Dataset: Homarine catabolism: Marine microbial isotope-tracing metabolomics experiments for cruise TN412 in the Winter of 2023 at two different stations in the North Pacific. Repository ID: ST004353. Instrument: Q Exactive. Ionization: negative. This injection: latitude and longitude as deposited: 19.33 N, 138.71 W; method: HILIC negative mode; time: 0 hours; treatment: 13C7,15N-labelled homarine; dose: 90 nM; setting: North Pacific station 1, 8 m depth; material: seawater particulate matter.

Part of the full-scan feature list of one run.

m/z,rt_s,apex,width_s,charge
122.035,1382,1.4e5,6,-
82.040,1382,8.7e4,11,-
148.961,1382,3.9e4,43,-
226.936,1382,2.4e4,12,-
232.950,1383,6.4e4,90,-
232.962,1383,3.9e4,44,-
148.966,1383,2.6e4,7,-
238.891,1384,2.7e4,10,-
176.941,1385,6.3e4,74,-
110.024,1385,2.1e4,9,-
61.027,1386,5.5e4,13,-
76.981,1386,4.5e4,32,-
228.940,1386,7.3e4,41,-
134.972,1386,2.1e4,9,-
224.919,1387,2.6e4,8,-
95.979,1388,3.4e4,24,-
61.005,1389,4.5e4,6,-
212.975,1389,3.8e4,48,-
237.124,1389,3.2e4,39,-
122.035,1390,2.1e5,8,-
283.630,1390,3.3e4,40,-
178.975,1390,3.2e4,40,-
252.955,1391,2.5e4,7,-
140.965,1392,4.6e4,48,-
138.030,1392,4.5e4,7,-
156.942,1393,2.4e5,88,-
300.905,1393,5.6e4,35,-
157.011,1393,3.8e4,35,-
190.918,1393,3.7e4,40,-
322.862,1393,2.6e4,9,-
131.035,1394,1.7e5,6,-
214.081,1394,1.1e5,26,-
154.061,1394,9.5e4,8,-
234.933,1394,4.9e4,21,-
234.945,1394,4.8e4,34,-
167.057,1394,3.9e4,7,-
161.082,1394,3.7e4,8,-
116.034,1394,2.7e4,7,-
128.034,1394,2.6e4,6,-
108.039,1394,2.4e4,7,-
169.098,1395,5.6e4,47,-
94.963,1395,3.1e4,22,-
164.939,1395,3.1e4,19,-
190.943,1396,1.1e5,48,-
268.933,1396,6.5e4,28,-
174.965,1396,3.3e4,13,-
256.891,1397,5.4e4,43,-
115.920,1397,3.5e4,27,-
156.948,1400,3.6e4,48,-
143.071,1400,3.5e4,29,-
222.915,1401,1.5e5,52,-
152.983,1401,6.4e4,34,-
228.070,1401,3.0e4,15,-
78.958,1402,5.4e4,55,-
300.929,1402,2.6e4,12,-
121.040,1403,1.9e5,9,-
96.969,1403,1.4e5,63,-
260.937,1403,4.8e4,22,-
74.993,1404,1.1e5,41,-
61.027,1404,7.0e4,25,-
96.996,1404,3.7e4,49,-
228.089,1405,2.6e4,6,-
103.039,1406,3.3e4,5,-
113.035,1407,2.1e5,10,-
254.932,1407,7.1e4,83,-
160.964,1407,6.7e4,46,-
234.957,1407,6.4e4,21,-
218.068,1407,3.6e4,5,-
151.039,1407,2.8e4,17,-
61.002,1408,2.4e5,6,-
97.003,1408,5.8e4,12,-
244.084,1411,3.5e4,11,-
240.950,1411,3.0e4,8,-
89.013,1412,9.3e4,6,-
200.057,1412,4.6e4,9,-
142.061,1412,3.3e4,7,-
61.001,1413,1.8e5,6,-
156.056,1413,4.2e4,29,-
180.958,1414,5.5e4,14,-
196.935,1414,4.5e4,26,-
76.981,1414,3.6e4,11,-
166.025,1415,4.8e4,13,-
161.083,1415,4.2e4,11,-
262.908,1416,8.9e4,17,-
212.133,1416,3.7e4,38,-
126.030,1417,1.2e5,14,-
93.028,1417,4.1e4,20,-
192.077,1417,3.9e4,12,-
326.909,1417,3.1e4,8,-
192.041,1418,4.8e4,10,-
246.930,1418,4.3e4,12,-
204.089,1418,4.1e4,14,-
288.887,1418,4.0e4,7,-
162.078,1418,3.9e4,15,-
237.124,1418,3.4e4,22,-
164.065,1419,4.4e4,36,-
164.057,1419,3.4e4,7,-
99.925,1419,3.3e4,11,-
366.901,1419,4.8e4,11,-
123.754,1419,3.3e4,34,-
